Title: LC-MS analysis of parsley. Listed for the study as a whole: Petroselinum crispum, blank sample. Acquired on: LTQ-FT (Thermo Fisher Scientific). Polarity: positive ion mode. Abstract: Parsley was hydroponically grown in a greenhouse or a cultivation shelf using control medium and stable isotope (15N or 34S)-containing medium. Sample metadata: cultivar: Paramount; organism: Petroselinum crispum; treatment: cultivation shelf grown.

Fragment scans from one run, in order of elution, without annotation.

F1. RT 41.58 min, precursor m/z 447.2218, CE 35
Mass | rel. int.
----- | -----
161.1405 | 0.057
191.1377 | 0.069
202.9638 | 0.097
231.0650 | 0.061
249.0505 | 0.170
251.0492 | 0.061
267.1700 | 0.289
271.2184 | 0.077
274.2165 | 0.191
283.1161 | 0.065
284.0863 | 0.070
285.1685 | 0.563
295.0961 | 0.084
297.1615 | 0.062
299.0720 | 0.062
307.9739 | 0.447
308.9544 | 0.111
315.1848 | 0.173
339.2598 | 0.064
350.8737 | 0.089
358.3953 | 0.101
359.3289 | 0.061
373.2549 | 0.096
381.7528 | 0.062
387.1365 | 0.106
393.2224 | 0.135
401.0190 | 0.108
403.3700 | 0.406
406.1245 | 0.062
410.3701 | 0.074
411.1895 | 0.240
419.1842 | 0.116
428.3147 | 0.511
429.3068 | 1.000
437.6505 | 0.126
438.4386 | 0.067

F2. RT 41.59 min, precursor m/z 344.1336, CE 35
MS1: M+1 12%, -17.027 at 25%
Mass | rel. int.
----- | -----
138.0154 | 0.060
162.9746 | 0.019
165.0902 | 0.380
180.1135 | 0.026
182.1462 | 0.039
185.2316 | 0.024
213.0892 | 0.059
222.9502 | 0.053
225.1298 | 0.019
231.0542 | 0.027
240.0726 | 0.076
242.2086 | 0.017
244.0854 | 0.032
253.0562 | 0.062
256.1856 | 0.021
267.1040 | 0.025
270.2023 | 0.018
273.2511 | 0.017
275.1450 | 0.034
276.1099 | 0.018
290.9520 | 0.023
297.2468 | 0.039
298.1665 | 0.067
300.1289 | 0.058
301.1230 | 0.023
302.2928 | 0.039
309.1937 | 0.017
312.2085 | 0.027
313.8998 | 0.016
315.2498 | 0.042
316.1889 | 0.027
325.3950 | 0.191
326.1544 | 0.374
326.8270 | 1.000
331.7344 | 0.027
335.0666 | 0.073

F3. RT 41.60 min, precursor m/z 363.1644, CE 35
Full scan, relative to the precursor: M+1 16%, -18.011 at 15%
Mass | rel. int.
----- | -----
108.9140 | 0.034
114.8679 | 0.036
126.9506 | 0.165
186.9611 | 0.111
201.0555 | 0.116
215.9790 | 0.059
217.1350 | 0.049
235.2845 | 0.028
245.2756 | 0.029
259.1701 | 0.084
261.0809 | 0.103
271.2430 | 0.029
278.1885 | 0.027
281.0659 | 0.050
288.8662 | 0.078
289.9974 | 0.030
293.2975 | 0.028
297.1960 | 0.045
299.2346 | 0.059
303.1103 | 0.049
307.9974 | 0.049
309.2068 | 0.104
316.9659 | 0.112
318.1007 | 0.040
319.1540 | 0.126
322.0574 | 0.035
326.3739 | 0.049
327.2038 | 0.138
328.2749 | 0.035
333.2033 | 0.066
334.1646 | 0.040
335.1669 | 0.084
344.3827 | 0.254
345.2600 | 1.000
346.1527 | 0.044
349.4305 | 0.039

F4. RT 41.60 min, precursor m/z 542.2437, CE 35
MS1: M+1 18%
Mass | rel. int.
----- | -----
171.1906 | 0.025
306.3129 | 0.031
309.1475 | 0.064
315.3901 | 0.021
316.2823 | 0.057
333.2362 | 0.037
342.9275 | 0.038
343.8008 | 0.051
345.1547 | 0.046
361.4023 | 0.039
362.3432 | 0.148
363.1059 | 0.197
371.0690 | 0.021
378.1876 | 0.095
379.2038 | 0.053
380.1247 | 0.076
382.9818 | 0.031
389.1326 | 0.023
395.2996 | 0.033
405.3456 | 0.035
406.7891 | 0.024
451.5172 | 0.045
452.5353 | 0.091
476.8834 | 0.025
482.2891 | 0.038
496.3671 | 0.030
497.3731 | 0.076
498.5732 | 0.081
505.3818 | 0.094
506.4559 | 0.067
509.3404 | 0.053
510.2596 | 0.037
514.0779 | 0.045
523.3882 | 0.602
524.2986 | 1.000
534.2050 | 0.034

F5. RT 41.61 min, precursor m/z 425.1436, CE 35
Mass | rel. int.
----- | -----
155.1656 | 0.032
176.9692 | 0.033
187.0215 | 1.000
208.9168 | 0.028
227.0318 | 0.791
229.1178 | 0.095
243.0432 | 0.038
244.9568 | 0.035
248.9695 | 0.099
257.2472 | 0.029
261.0461 | 0.062
262.0748 | 0.039
263.1116 | 0.151
284.2640 | 0.039
285.3199 | 0.040
288.3331 | 0.031
294.8739 | 0.027
301.2520 | 0.073
302.2540 | 0.130
303.2247 | 0.065
320.2026 | 0.028
320.9941 | 0.033
346.7745 | 0.028
350.3482 | 0.030
352.8305 | 0.031
364.4362 | 0.047
365.1042 | 0.098
371.0714 | 0.069
379.0706 | 0.311
380.1853 | 0.100
381.3933 | 0.054
384.0949 | 0.032
388.1974 | 0.045
389.0264 | 0.158
406.2511 | 0.308
407.1251 | 0.624

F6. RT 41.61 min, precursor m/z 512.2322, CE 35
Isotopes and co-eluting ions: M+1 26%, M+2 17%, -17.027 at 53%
Mass | rel. int.
----- | -----
158.9367 | 0.030
163.0198 | 0.030
172.9875 | 0.090
183.1994 | 0.053
187.0932 | 0.099
200.9232 | 0.100
216.1888 | 0.211
217.1443 | 0.089
234.2079 | 1.000
261.1490 | 0.042
264.1098 | 0.066
269.9861 | 0.026
284.1293 | 0.023
288.2706 | 0.054
314.1482 | 0.025
315.1332 | 0.049
332.1178 | 0.074
334.2538 | 0.023
345.2369 | 0.024
346.2101 | 0.068
347.2537 | 0.050
348.3022 | 0.060
349.2578 | 0.045
350.0602 | 0.098
362.3430 | 0.026
368.1825 | 0.034
423.4066 | 0.027
426.2919 | 0.039
458.3425 | 0.028
466.2212 | 0.027
468.3528 | 0.173
480.4353 | 0.034
491.5498 | 0.033
493.1338 | 0.062
494.2996 | 0.679
495.2350 | 0.137

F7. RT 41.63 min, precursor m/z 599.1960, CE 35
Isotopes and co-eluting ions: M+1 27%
Mass | rel. int.
----- | -----
345.0989 | 0.023
355.2320 | 0.012
383.2284 | 0.014
419.1505 | 0.037
425.1452 | 0.014
431.2032 | 0.023
435.2852 | 0.010
437.0585 | 0.014
443.1533 | 0.012
461.1819 | 0.240
471.2047 | 0.026
475.1497 | 0.035
476.2843 | 0.015
477.2803 | 0.025
478.3459 | 0.011
479.1593 | 0.094
485.1111 | 0.079
489.1576 | 0.010
507.0545 | 0.016
509.1848 | 0.014
515.0984 | 0.060
527.2355 | 0.113
545.1958 | 0.099
563.2719 | 1.000
581.0804 | 0.870

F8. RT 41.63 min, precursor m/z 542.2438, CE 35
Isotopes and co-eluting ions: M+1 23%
Mass | rel. int.
----- | -----
276.2181 | 0.027
288.1375 | 0.039
306.0813 | 0.029
309.2484 | 0.065
333.2957 | 0.035
342.1752 | 0.044
344.3965 | 0.055
345.1730 | 0.051
361.4175 | 0.093
362.8196 | 0.417
378.0986 | 0.232
379.2444 | 0.072
380.2334 | 0.151
395.2709 | 0.030
405.4474 | 0.044
413.2619 | 0.034
417.6711 | 0.025
430.3616 | 0.035
435.6884 | 0.044
448.1770 | 0.030
451.1075 | 0.050
467.4550 | 0.025
469.9036 | 0.045
496.7076 | 0.065
497.4679 | 0.055
498.3494 | 0.078
505.4562 | 0.040
508.4138 | 0.035
509.1945 | 0.053
510.6946 | 0.065
514.3570 | 0.086
518.3046 | 0.024
523.2488 | 0.652
524.2852 | 1.000
532.6277 | 0.026
533.9608 | 0.034

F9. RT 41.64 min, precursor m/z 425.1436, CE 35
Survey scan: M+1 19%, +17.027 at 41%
Mass | rel. int.
----- | -----
155.0395 | 0.026
176.9727 | 0.046
187.0130 | 1.000
209.0995 | 0.027
227.0182 | 0.730
229.2184 | 0.051
230.9288 | 0.053
243.0557 | 0.025
245.0440 | 0.045
248.8758 | 0.046
257.0714 | 0.031
261.1499 | 0.026
263.1863 | 0.207
272.0113 | 0.025
273.1799 | 0.030
284.2072 | 0.045
288.3432 | 0.048
302.2698 | 0.082
303.2842 | 0.026
305.3175 | 0.053
319.1259 | 0.033
321.0032 | 0.037
354.2371 | 0.028
363.1511 | 0.027
365.2047 | 0.052
370.9395 | 0.067
379.0708 | 0.256
380.1416 | 0.033
381.1216 | 0.055
383.3299 | 0.034
388.9355 | 0.179
390.0276 | 0.026
406.2775 | 0.370
407.2016 | 0.506
415.3595 | 0.062
416.3534 | 0.046

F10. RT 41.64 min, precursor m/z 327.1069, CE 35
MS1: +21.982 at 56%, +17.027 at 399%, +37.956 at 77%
Mass | rel. int.
----- | -----
109.0182 | 0.148
119.0610 | 0.042
133.0122 | 0.102
137.0949 | 0.426
151.0971 | 0.078
153.1252 | 0.043
155.1088 | 0.042
161.1269 | 0.044
163.0974 | 0.050
165.0312 | 0.783
183.0711 | 0.260
203.1210 | 0.248
207.2530 | 0.041
213.0915 | 0.055
215.0121 | 0.155
229.2254 | 0.067
230.9945 | 0.039
233.1070 | 0.170
234.2505 | 0.040
251.0789 | 0.218
267.2499 | 0.045
269.2543 | 0.265
270.2817 | 0.637
271.1627 | 0.065
271.9724 | 0.051
281.2562 | 0.207
282.9911 | 0.077
285.1704 | 0.059
285.9838 | 0.042
291.1550 | 0.102
295.1109 | 0.214
296.9084 | 0.087
298.3607 | 0.104
299.1617 | 0.141
309.0624 | 1.000
310.2171 | 0.079

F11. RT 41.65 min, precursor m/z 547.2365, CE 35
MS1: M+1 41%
Mass | rel. int.
----- | -----
191.2123 | 0.012
296.2360 | 0.025
325.1488 | 0.023
347.2557 | 0.011
360.3024 | 0.012
367.2620 | 0.028
371.2067 | 0.033
382.1205 | 0.017
383.1292 | 0.055
385.2280 | 1.000
415.3059 | 0.017
503.3467 | 0.014
528.3782 | 0.021
529.2478 | 0.058

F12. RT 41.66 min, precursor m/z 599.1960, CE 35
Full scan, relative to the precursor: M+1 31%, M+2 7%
Mass | rel. int.
----- | -----
383.1409 | 0.011
419.2001 | 0.019
431.2170 | 0.023
437.0325 | 0.015
443.2034 | 0.014
461.2194 | 0.207
477.2637 | 0.015
479.0119 | 0.095
485.2760 | 0.054
515.1163 | 0.054
527.1177 | 0.125
545.2381 | 0.125
563.2014 | 1.000
581.0692 | 0.860

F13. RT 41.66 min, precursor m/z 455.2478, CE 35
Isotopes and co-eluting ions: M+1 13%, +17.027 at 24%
Mass | rel. int.
----- | -----
142.9494 | 0.038
160.8729 | 0.195
189.0965 | 0.089
191.0053 | 0.188
207.0583 | 0.108
247.1660 | 0.032
275.1915 | 0.069
286.2918 | 0.033
289.0789 | 0.085
290.1511 | 0.035
292.9384 | 0.126
305.2016 | 0.054
306.2426 | 0.033
315.0097 | 0.053
322.6696 | 0.207
326.2764 | 0.032
327.1778 | 0.107
328.9453 | 0.064
334.9620 | 0.038
337.9912 | 0.044
390.2700 | 0.046
395.1438 | 0.080
400.9775 | 0.088
409.1784 | 0.043
410.4124 | 0.101
411.3624 | 0.522
413.9478 | 0.078
419.3111 | 0.135
420.5023 | 0.075
423.2191 | 0.059
426.9875 | 0.067
436.3900 | 0.669
437.2958 | 1.000
439.5367 | 0.079
445.8322 | 0.186
446.9843 | 0.090

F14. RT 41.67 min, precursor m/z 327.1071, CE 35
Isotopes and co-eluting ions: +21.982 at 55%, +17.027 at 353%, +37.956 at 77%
Mass | rel. int.
----- | -----
109.0780 | 0.098
127.0593 | 0.067
133.0602 | 0.043
137.0557 | 0.406
146.9930 | 0.044
153.1987 | 0.050
161.0335 | 0.032
162.9722 | 0.080
165.0010 | 1.000
174.2252 | 0.033
177.0758 | 0.041
183.0961 | 0.120
198.9617 | 0.053
203.0305 | 0.093
215.1060 | 0.137
216.2101 | 0.037
221.0317 | 0.035
227.9821 | 0.070
229.1443 | 0.090
233.0641 | 0.213
242.1935 | 0.035
249.1568 | 0.049
251.1568 | 0.210
269.0951 | 0.259
270.2509 | 0.685
271.1994 | 0.078
283.3500 | 0.040
290.3049 | 0.076
291.1410 | 0.101
295.1358 | 0.225
298.2285 | 0.110
299.2250 | 0.157
309.3224 | 0.871
310.2599 | 0.050
312.0803 | 0.049
318.1738 | 0.035

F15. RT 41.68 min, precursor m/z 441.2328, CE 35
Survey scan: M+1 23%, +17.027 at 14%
Mass | rel. int.
----- | -----
129.1005 | 0.020
150.9471 | 0.013
165.1594 | 0.014
193.0837 | 0.069
205.0419 | 0.025
230.9198 | 0.016
235.1481 | 0.038
245.0503 | 0.047
248.2761 | 0.030
261.1666 | 0.015
271.0257 | 0.024
277.1602 | 0.013
278.3265 | 0.017
279.1840 | 0.030
289.1033 | 0.295
296.6860 | 0.018
301.1013 | 0.020
308.7550 | 0.081
319.1023 | 0.036
326.2528 | 0.012
327.1013 | 0.019
355.2393 | 0.039
359.9538 | 0.014
376.8715 | 0.027
379.1612 | 0.023
381.1416 | 0.013
390.4341 | 0.014
395.2332 | 0.018
396.0938 | 0.016
397.2447 | 0.312
404.2104 | 0.014
405.1583 | 0.094
422.3080 | 0.138
423.1916 | 1.000
424.2397 | 0.311
432.2282 | 0.020

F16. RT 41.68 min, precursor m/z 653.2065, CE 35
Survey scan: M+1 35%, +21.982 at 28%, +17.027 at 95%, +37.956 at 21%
Mass | rel. int.
----- | -----
246.8341 | 0.054
281.2151 | 0.048
313.7120 | 0.057
314.8604 | 0.085
327.1892 | 0.064
386.3613 | 0.095
405.2665 | 0.057
443.9438 | 0.054
463.7073 | 0.060
477.4031 | 0.056
490.1392 | 0.049
491.4777 | 0.055
519.6061 | 0.131
520.3903 | 0.364
521.2474 | 0.282
549.3714 | 0.062
556.4733 | 0.065
561.9576 | 0.068
571.1840 | 0.051
575.2635 | 0.076
586.9443 | 0.159
589.3757 | 0.072
591.8889 | 0.078
602.3242 | 0.062
604.3325 | 0.057
608.5637 | 0.117
609.2615 | 0.099
615.8469 | 0.056
617.3369 | 0.171
619.3675 | 0.061
621.5020 | 0.060
625.7654 | 0.143
634.2829 | 0.819
635.3218 | 1.000
636.3041 | 0.173
639.1138 | 0.047

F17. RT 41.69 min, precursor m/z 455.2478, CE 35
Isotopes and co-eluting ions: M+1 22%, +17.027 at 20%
Mass | rel. int.
----- | -----
143.1317 | 0.083
160.9443 | 0.156
162.9255 | 0.046
189.1736 | 0.089
191.1794 | 0.189
207.1523 | 0.113
208.1988 | 0.033
218.0647 | 0.029
245.0127 | 0.029
275.1604 | 0.052
276.2549 | 0.043
285.3062 | 0.058
289.0887 | 0.081
293.2616 | 0.086
294.8104 | 0.033
305.2242 | 0.067
306.2141 | 0.037
307.1078 | 0.037
322.7484 | 0.283
328.8656 | 0.040
369.2771 | 0.046
391.0193 | 0.077
392.7731 | 0.031
395.4135 | 0.045
400.7213 | 0.057
408.4042 | 0.096
411.3326 | 0.537
418.4908 | 0.073
419.5114 | 0.166
420.4519 | 0.049
427.2634 | 0.078
436.2418 | 0.578
437.2396 | 1.000
438.3598 | 0.055
439.7610 | 0.106
442.5246 | 0.046

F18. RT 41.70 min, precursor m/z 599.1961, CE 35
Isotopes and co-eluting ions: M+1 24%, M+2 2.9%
Mass | rel. int.
----- | -----
419.2054 | 0.026
431.2541 | 0.014
437.0786 | 0.010
461.1623 | 0.181
462.2435 | 0.036
479.1178 | 0.085
480.0513 | 0.012
485.2629 | 0.034
515.1198 | 0.045
516.2953 | 0.011
527.1318 | 0.095
528.3295 | 0.029
545.1633 | 0.062
546.3190 | 0.024
563.1827 | 1.000
564.2104 | 0.228
581.1342 | 0.967
582.1093 | 0.234

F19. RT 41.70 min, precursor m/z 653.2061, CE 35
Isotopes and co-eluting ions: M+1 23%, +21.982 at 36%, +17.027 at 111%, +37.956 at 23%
Mass | rel. int.
----- | -----
283.2567 | 0.053
315.2534 | 0.059
342.1539 | 0.075
353.3427 | 0.062
358.0679 | 0.059
403.2630 | 0.055
409.2038 | 0.048
455.2161 | 0.061
467.4538 | 0.054
477.4349 | 0.090
489.2922 | 0.065
504.8948 | 0.058
506.5358 | 0.051
520.4261 | 0.210
521.4500 | 0.154
523.2682 | 0.092
533.3000 | 0.099
553.4365 | 0.066
554.3705 | 0.061
563.0570 | 0.146
573.1923 | 0.130
575.0145 | 0.050
576.2465 | 0.058
587.1719 | 0.053
590.6089 | 0.063
591.5099 | 0.090
599.3874 | 0.066
607.4181 | 0.073
616.3967 | 0.069
617.4056 | 0.100
620.3071 | 0.055
621.4539 | 0.167
632.9464 | 0.072
634.4180 | 0.726
635.2719 | 1.000
636.2274 | 0.064

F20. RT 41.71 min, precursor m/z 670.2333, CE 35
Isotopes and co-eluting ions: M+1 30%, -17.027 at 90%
Mass | rel. int.
----- | -----
211.1868 | 0.094
243.0782 | 0.056
249.1654 | 0.065
337.3518 | 0.091
376.4123 | 0.082
385.0845 | 0.056
393.2397 | 0.053
428.4564 | 0.046
435.5179 | 0.069
439.1244 | 0.100
469.1918 | 0.133
487.4865 | 0.049
490.3848 | 0.043
493.5515 | 0.181
494.3329 | 0.194
496.1757 | 0.236
497.4366 | 0.427
507.3555 | 0.126
529.4482 | 0.162
538.6131 | 0.239
540.7302 | 0.191
545.4457 | 0.243
569.3013 | 0.101
570.6528 | 0.112
581.4538 | 0.142
594.6359 | 0.056
598.4107 | 0.161
605.8728 | 0.152
609.6097 | 0.062
610.3826 | 0.240
615.8727 | 0.393
624.3826 | 0.075
632.8964 | 0.167
634.2514 | 0.515
651.3298 | 1.000
652.2049 | 0.537

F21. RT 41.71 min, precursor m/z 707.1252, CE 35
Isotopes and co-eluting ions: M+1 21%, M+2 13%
Mass | rel. int.
----- | -----
270.2133 | 0.361
325.3261 | 0.109
341.2571 | 0.364
359.0817 | 0.103
375.2308 | 0.104
380.2022 | 0.163
381.0426 | 0.519
404.3346 | 0.109
417.2214 | 0.118
419.3360 | 0.235
420.3799 | 0.167
429.1927 | 0.130
456.3801 | 0.305
470.2761 | 0.143
518.5268 | 0.091
527.4902 | 0.221
529.6877 | 0.251
531.4672 | 0.164
533.4413 | 0.148
542.5294 | 0.108
544.8916 | 0.464
545.8032 | 0.091
556.5585 | 0.111
574.3430 | 0.242
585.4134 | 0.131
587.2339 | 0.174
601.5563 | 0.262
606.6102 | 0.102
627.6708 | 0.306
644.5001 | 0.188
661.3675 | 0.103
662.2376 | 0.101
671.1600 | 0.367
678.3929 | 0.095
688.3058 | 0.795
689.4496 | 1.000

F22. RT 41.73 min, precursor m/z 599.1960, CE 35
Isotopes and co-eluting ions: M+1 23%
Mass | rel. int.
----- | -----
431.1177 | 0.015
437.1475 | 0.011
443.1631 | 0.012
461.1771 | 0.168
462.1617 | 0.017
479.0989 | 0.100
485.1295 | 0.028
515.0980 | 0.033
527.1260 | 0.067
528.1695 | 0.013
545.1926 | 0.084
563.1756 | 0.957
564.2224 | 0.121
581.1129 | 1.000
582.1360 | 0.136

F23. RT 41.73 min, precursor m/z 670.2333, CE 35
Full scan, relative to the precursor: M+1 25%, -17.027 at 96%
Mass | rel. int.
----- | -----
261.0637 | 0.376
283.2554 | 0.202
288.2629 | 0.161
318.2065 | 0.107
354.3870 | 0.190
362.1512 | 0.191
364.3904 | 0.173
376.3259 | 1.000
403.4367 | 0.125
464.4915 | 0.173
467.9428 | 0.149
469.2144 | 0.531
483.5643 | 0.455
486.0516 | 0.278
486.7567 | 0.214
490.3268 | 0.167
493.3502 | 0.512
494.5900 | 0.101
495.3835 | 0.283
500.3368 | 0.393
503.5145 | 0.179
507.7189 | 0.307
508.3771 | 0.342
535.8908 | 0.115
538.5789 | 0.412
554.3076 | 0.157
555.8167 | 0.073
566.0935 | 0.325
571.1235 | 0.118
607.4349 | 0.073
625.6306 | 0.125
633.4846 | 0.725
635.7437 | 0.287
651.7655 | 0.470
652.4543 | 0.260
653.5125 | 0.433

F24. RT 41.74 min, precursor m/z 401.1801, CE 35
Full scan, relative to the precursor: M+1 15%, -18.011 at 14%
Mass | rel. int.
----- | -----
219.0917 | 0.010
243.1836 | 0.018
261.2491 | 0.026
279.1141 | 0.016
347.2578 | 0.018
365.1303 | 0.053
383.1780 | 1.000

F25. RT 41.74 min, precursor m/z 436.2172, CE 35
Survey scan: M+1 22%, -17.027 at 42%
Mass | rel. int.
----- | -----
135.0855 | 0.160
137.0996 | 0.295
160.8546 | 0.020
211.1306 | 0.056
219.9209 | 0.017
225.2738 | 0.017
229.0701 | 0.017
230.9407 | 0.019
233.0947 | 0.018
247.1640 | 0.023
248.8961 | 0.115
255.1474 | 0.016
256.2533 | 0.020
257.0780 | 0.039
261.1675 | 0.017
263.1090 | 0.019
265.0064 | 0.155
273.1161 | 0.139
274.1882 | 0.080
303.1452 | 0.019
304.2957 | 0.025
306.9916 | 0.025
315.2189 | 0.028
339.2418 | 0.027
346.1902 | 0.015
365.0527 | 0.071
383.1660 | 0.666
390.1112 | 0.049
391.1683 | 0.066
392.3167 | 0.015
399.0838 | 0.033
399.9072 | 0.029
401.2101 | 1.000
417.1750 | 0.132
418.1314 | 0.148
419.0854 | 0.078

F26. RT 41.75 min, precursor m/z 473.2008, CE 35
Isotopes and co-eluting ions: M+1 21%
Mass | rel. int.
----- | -----
149.0954 | 0.174
177.0727 | 0.052
189.1997 | 0.116
207.0546 | 0.998
217.0018 | 0.077
225.1300 | 0.144
231.0658 | 0.089
243.0746 | 0.075
248.9651 | 0.116
260.9767 | 0.270
293.3550 | 0.054
302.8348 | 0.052
311.3414 | 0.199
320.9803 | 0.328
339.0107 | 0.056
341.3978 | 0.125
355.2583 | 0.057
369.3391 | 0.048
376.2243 | 0.054
379.4577 | 0.066
383.3016 | 0.165
384.2303 | 0.123
387.2120 | 0.230
391.9290 | 0.055
411.3040 | 0.056
412.9683 | 0.114
420.8654 | 0.114
429.1014 | 0.913
430.0439 | 0.055
434.7841 | 0.193
435.7680 | 0.057
437.3401 | 0.129
452.9834 | 0.058
454.4585 | 1.000
455.2986 | 0.772
456.2139 | 0.147

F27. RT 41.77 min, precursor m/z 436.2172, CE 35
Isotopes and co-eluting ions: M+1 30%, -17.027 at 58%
Mass | rel. int.
----- | -----
135.0681 | 0.162
137.0871 | 0.235
211.0484 | 0.090
227.1218 | 0.018
230.8365 | 0.018
237.1815 | 0.014
246.9332 | 0.025
248.9293 | 0.101
255.1431 | 0.035
255.9727 | 0.016
257.0721 | 0.035
261.1636 | 0.029
265.0412 | 0.139
271.0381 | 0.015
272.0796 | 0.036
273.1566 | 0.163
274.1708 | 0.036
286.9319 | 0.014
302.9880 | 0.015
306.9378 | 0.015
315.2378 | 0.022
346.3111 | 0.020
347.2816 | 0.027
365.1941 | 0.101
383.0827 | 0.612
390.4019 | 0.032
391.1448 | 0.051
392.0554 | 0.013
399.3471 | 0.041
400.4890 | 0.145
401.1382 | 1.000
403.3205 | 0.015
417.2922 | 0.133
418.1698 | 0.150
419.1200 | 0.051
426.9131 | 0.013

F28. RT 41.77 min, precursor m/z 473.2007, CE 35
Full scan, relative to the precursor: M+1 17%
Mass | rel. int.
----- | -----
149.1268 | 0.108
189.1541 | 0.107
207.1997 | 1.000
224.9403 | 0.198
231.1729 | 0.075
242.9958 | 0.057
248.9376 | 0.079
259.0774 | 0.052
260.9289 | 0.211
266.2190 | 0.063
290.9577 | 0.086
292.9794 | 0.049
294.3554 | 0.066
310.2730 | 0.080
311.1865 | 0.170
320.9809 | 0.477
322.7855 | 0.051
325.1404 | 0.104
327.0748 | 0.070
367.1708 | 0.045
369.1626 | 0.081
383.2507 | 0.231
384.3647 | 0.185
385.3983 | 0.058
387.2589 | 0.165
411.4419 | 0.046
412.9702 | 0.086
421.0079 | 0.128
427.2284 | 0.072
429.3093 | 0.670
435.0178 | 0.251
436.2581 | 0.101
437.1595 | 0.131
454.3694 | 0.780
455.2202 | 0.640
456.2045 | 0.158

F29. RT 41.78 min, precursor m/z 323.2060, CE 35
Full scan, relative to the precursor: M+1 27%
Mass | rel. int.
----- | -----
104.9704 | 0.047
109.0131 | 0.089
121.0072 | 0.062
145.1211 | 0.041
161.0320 | 0.271
168.9830 | 0.056
178.0600 | 0.064
194.1524 | 0.115
195.1454 | 0.065
201.1102 | 0.058
212.0565 | 0.039
216.9619 | 0.160
235.1947 | 0.047
237.2030 | 0.122
246.9335 | 0.052
251.2025 | 0.123
259.1368 | 0.241
260.0736 | 0.150
263.1090 | 0.170
264.9215 | 0.088
267.0287 | 0.167
269.1766 | 0.073
277.1455 | 0.362
278.9608 | 0.087
279.9240 | 0.039
281.1050 | 0.081
283.2675 | 0.050
287.0267 | 0.151
288.1066 | 0.051
290.2781 | 0.072
291.2624 | 0.864
295.2327 | 0.487
305.1502 | 1.000
306.3610 | 0.308
308.2816 | 0.324
321.1809 | 0.040

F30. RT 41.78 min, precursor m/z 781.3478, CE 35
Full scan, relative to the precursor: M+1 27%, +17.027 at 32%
Mass | rel. int.
----- | -----
294.2279 | 0.037
314.3760 | 0.146
325.1093 | 0.077
331.3828 | 0.061
371.4240 | 0.079
404.2112 | 0.130
411.1460 | 0.054
435.2882 | 0.093
455.2428 | 0.171
512.5135 | 0.079
516.1208 | 0.050
534.8281 | 0.041
583.6917 | 0.079
593.4628 | 0.057
603.4964 | 0.032
605.1904 | 0.149
619.0810 | 0.095
625.3401 | 0.058
633.3719 | 0.092
647.3315 | 0.058
649.1994 | 0.090
663.2325 | 0.043
684.2462 | 0.158
746.3674 | 0.108
752.7357 | 0.066
753.6984 | 0.079
763.4701 | 1.000

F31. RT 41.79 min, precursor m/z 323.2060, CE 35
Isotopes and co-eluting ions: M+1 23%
Mass | rel. int.
----- | -----
124.9692 | 0.016
133.0438 | 0.266
135.0382 | 0.068
144.8549 | 0.134
161.1873 | 0.082
164.1367 | 0.048
168.8539 | 0.031
175.0771 | 0.016
176.9633 | 0.097
187.1235 | 0.105
190.1136 | 0.097
194.0668 | 0.152
201.1822 | 0.079
202.1394 | 0.039
217.0550 | 0.250
221.0052 | 0.022
235.8914 | 0.057
251.2811 | 0.118
259.1061 | 0.069
260.9036 | 0.111
263.1901 | 0.314
265.1544 | 0.208
267.0723 | 0.113
275.1996 | 0.021
277.1908 | 0.488
279.1192 | 0.238
280.0016 | 0.016
290.0964 | 0.025
291.2378 | 0.930
292.2125 | 0.074
293.0833 | 0.039
295.1035 | 0.193
295.7628 | 0.055
305.0985 | 1.000
308.2239 | 0.363
314.2603 | 0.016

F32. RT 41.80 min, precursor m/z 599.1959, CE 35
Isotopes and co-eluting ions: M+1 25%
Mass | rel. int.
----- | -----
291.3386 | 0.011
299.2566 | 0.024
420.2394 | 0.023
425.1882 | 0.028
433.3470 | 0.012
435.9283 | 0.012
461.1835 | 0.058
462.1356 | 0.143
463.2692 | 0.035
480.2325 | 0.120
486.0909 | 0.022
516.1835 | 0.033
519.3590 | 0.014
527.1687 | 0.011
528.2231 | 0.064
529.3153 | 0.025
534.2966 | 0.021
546.3223 | 0.085
547.3617 | 0.017
557.3770 | 0.041
564.2283 | 0.958
565.1896 | 0.210
573.2496 | 0.010
582.1750 | 1.000
583.1562 | 0.213
591.2073 | 0.013

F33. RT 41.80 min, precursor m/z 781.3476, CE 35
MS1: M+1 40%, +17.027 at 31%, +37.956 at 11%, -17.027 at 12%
Mass | rel. int.
----- | -----
244.1668 | 0.060
302.1544 | 0.036
306.3015 | 0.030
310.0272 | 0.100
324.0988 | 0.046
343.3052 | 0.052
357.8992 | 0.095
375.1812 | 0.030
435.4324 | 0.028
446.2478 | 0.028
449.4996 | 0.057
461.2405 | 0.120
491.5005 | 0.140
510.0185 | 0.086
604.2902 | 0.083
605.2444 | 0.055
619.2198 | 0.855
660.5477 | 0.116
664.7474 | 0.092
693.4235 | 0.204
694.6685 | 0.117
697.7369 | 0.102
707.2825 | 0.035
723.1012 | 0.119
728.9310 | 0.090
745.3893 | 0.033
747.6242 | 0.069
749.3156 | 0.038
754.0661 | 0.244
762.3354 | 0.093
763.5411 | 1.000

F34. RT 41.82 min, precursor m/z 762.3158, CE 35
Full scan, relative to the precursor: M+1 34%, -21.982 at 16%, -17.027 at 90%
Mass | rel. int.
----- | -----
404.4626 | 0.141
440.8342 | 0.075
445.4190 | 0.055
470.9092 | 0.090
483.2706 | 0.102
514.4266 | 0.875
534.5810 | 0.089
540.4187 | 0.084
542.3073 | 0.195
551.5079 | 0.343
556.1439 | 0.128
582.3320 | 0.162
598.4343 | 0.440
600.4053 | 0.716
602.6478 | 0.320
603.7522 | 0.553
615.4708 | 0.082
619.6039 | 0.095
620.5673 | 0.295
629.8177 | 0.208
630.8073 | 0.299
631.5325 | 0.108
633.2029 | 0.459
648.3431 | 0.128
649.1591 | 0.108
655.4619 | 0.320
676.3567 | 0.175
718.0143 | 0.469
722.0136 | 0.302
726.1273 | 0.321
728.3447 | 0.529
730.1384 | 0.193
733.3947 | 0.108
734.6288 | 0.649
743.7678 | 1.000
744.5372 | 0.821

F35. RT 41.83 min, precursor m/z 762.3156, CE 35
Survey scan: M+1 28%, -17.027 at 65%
Mass | rel. int.
----- | -----
243.8788 | 0.124
246.2923 | 0.068
299.9436 | 0.191
334.3774 | 0.153
384.2542 | 0.243
402.3947 | 0.160
426.2837 | 0.229
435.2446 | 0.249
446.1463 | 0.083
494.4385 | 0.087
514.0146 | 0.225
528.4734 | 0.073
531.8088 | 0.212
533.4209 | 0.193
540.5096 | 0.283
551.0921 | 0.525
552.1176 | 0.248
563.4156 | 0.385
582.7927 | 0.145
585.2005 | 0.115
587.3784 | 0.253
596.3276 | 0.258
599.5628 | 0.152
603.4882 | 0.309
610.7341 | 0.061
616.4431 | 0.168
624.3196 | 0.127
630.5749 | 0.078
676.3826 | 0.388
687.1648 | 0.261
690.1843 | 0.363
701.9008 | 0.179
729.5535 | 0.125
734.6457 | 0.291
743.2863 | 0.303
744.6684 | 1.000

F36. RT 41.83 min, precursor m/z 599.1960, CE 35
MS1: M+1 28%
Mass | rel. int.
----- | -----
299.3600 | 0.028
381.2117 | 0.035
420.2993 | 0.013
425.3066 | 0.025
431.2552 | 0.015
432.1841 | 0.011
436.4323 | 0.016
437.1703 | 0.021
438.2331 | 0.026
461.2036 | 0.032
462.1226 | 0.116
463.3015 | 0.015
467.4057 | 0.012
468.4653 | 0.013
478.9920 | 0.020
480.1643 | 0.112
481.2475 | 0.032
486.2059 | 0.027
487.3732 | 0.022
509.5203 | 0.012
515.3130 | 0.026
516.2232 | 0.029
528.1769 | 0.089
529.1031 | 0.027
546.1805 | 0.079
547.2747 | 0.013
557.3041 | 0.041
564.2213 | 0.933
565.2156 | 0.127
573.4658 | 0.021
582.0931 | 1.000
583.1973 | 0.226

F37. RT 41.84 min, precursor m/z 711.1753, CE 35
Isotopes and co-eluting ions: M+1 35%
Mass | rel. int.
----- | -----
286.1655 | 0.035
297.2945 | 0.021
301.1221 | 0.659
427.1345 | 0.010
463.1339 | 0.299
505.2109 | 0.075
530.9872 | 0.018
549.1502 | 1.000
588.9801 | 0.015
625.2038 | 0.211
667.1989 | 0.051
674.5473 | 0.013
675.6460 | 0.016
692.3253 | 0.030
693.2986 | 0.057

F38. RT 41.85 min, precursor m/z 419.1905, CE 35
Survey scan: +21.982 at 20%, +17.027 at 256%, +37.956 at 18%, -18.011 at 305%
Mass | rel. int.
----- | -----
171.0549 | 0.044
189.0355 | 0.041
192.9986 | 0.052
207.0428 | 0.026
239.0141 | 0.024
241.1476 | 0.026
243.1774 | 0.029
248.9539 | 0.024
256.9718 | 0.053
269.0686 | 0.034
271.0578 | 0.651
275.1660 | 0.026
279.1794 | 0.047
285.2678 | 0.049
294.1133 | 0.028
295.2288 | 0.027
299.2182 | 0.032
313.1694 | 1.000
325.1827 | 0.033
334.2559 | 0.031
341.1169 | 0.065
351.0674 | 0.030
353.2978 | 0.038
355.2222 | 0.035
359.1557 | 0.047
365.2842 | 0.054
371.2601 | 0.029
373.2426 | 0.044
378.2872 | 0.048
383.2895 | 0.276
386.9963 | 0.065
388.4383 | 0.030
391.1138 | 0.109
400.3923 | 0.320
401.1894 | 0.782
410.0917 | 0.027

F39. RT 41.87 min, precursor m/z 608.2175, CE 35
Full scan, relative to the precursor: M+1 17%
Mass | rel. int.
----- | -----
181.0906 | 0.166
205.1036 | 0.960
217.0617 | 0.113
247.1693 | 0.710
271.1803 | 0.337
289.1918 | 0.602
313.1699 | 0.140
317.1637 | 0.175
318.1102 | 0.082
360.1125 | 0.145
365.3079 | 0.115
374.6696 | 0.147
375.3992 | 0.145
387.2921 | 0.088
392.9509 | 1.000
410.9543 | 0.297
419.2549 | 0.208
424.0197 | 0.096
428.1515 | 0.106
429.0071 | 0.654
431.1605 | 0.087
444.1093 | 0.180
446.1774 | 0.264
456.4365 | 0.091
478.3005 | 0.091
502.0504 | 0.122
511.6050 | 0.078
525.6540 | 0.095
545.7276 | 0.111
562.4057 | 0.104
563.3546 | 0.106
564.4681 | 0.081
571.1915 | 0.245
572.3086 | 0.122
589.3409 | 0.597
590.3736 | 0.269

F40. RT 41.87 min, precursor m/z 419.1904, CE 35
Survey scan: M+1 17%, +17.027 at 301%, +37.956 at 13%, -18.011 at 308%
Mass | rel. int.
----- | -----
135.1239 | 0.042
171.0814 | 0.052
189.1932 | 0.029
193.0851 | 0.023
207.1902 | 0.023
239.1850 | 0.024
247.0959 | 0.024
249.0087 | 0.022
257.1288 | 0.036
261.1799 | 0.027
265.1562 | 0.023
269.1857 | 0.041
271.0646 | 0.631
285.1264 | 0.054
299.3367 | 0.023
313.1428 | 1.000
324.9251 | 0.024
333.1618 | 0.030
336.7892 | 0.023
341.1840 | 0.065
353.2964 | 0.027
357.3106 | 0.028
358.2724 | 0.024
364.7230 | 0.034
365.3779 | 0.036
371.1022 | 0.046
373.2048 | 0.057
374.7848 | 0.026
378.2227 | 0.036
382.1645 | 0.050
383.2272 | 0.238
386.2992 | 0.022
387.2864 | 0.083
391.2271 | 0.136
400.3921 | 0.330
401.2987 | 0.754
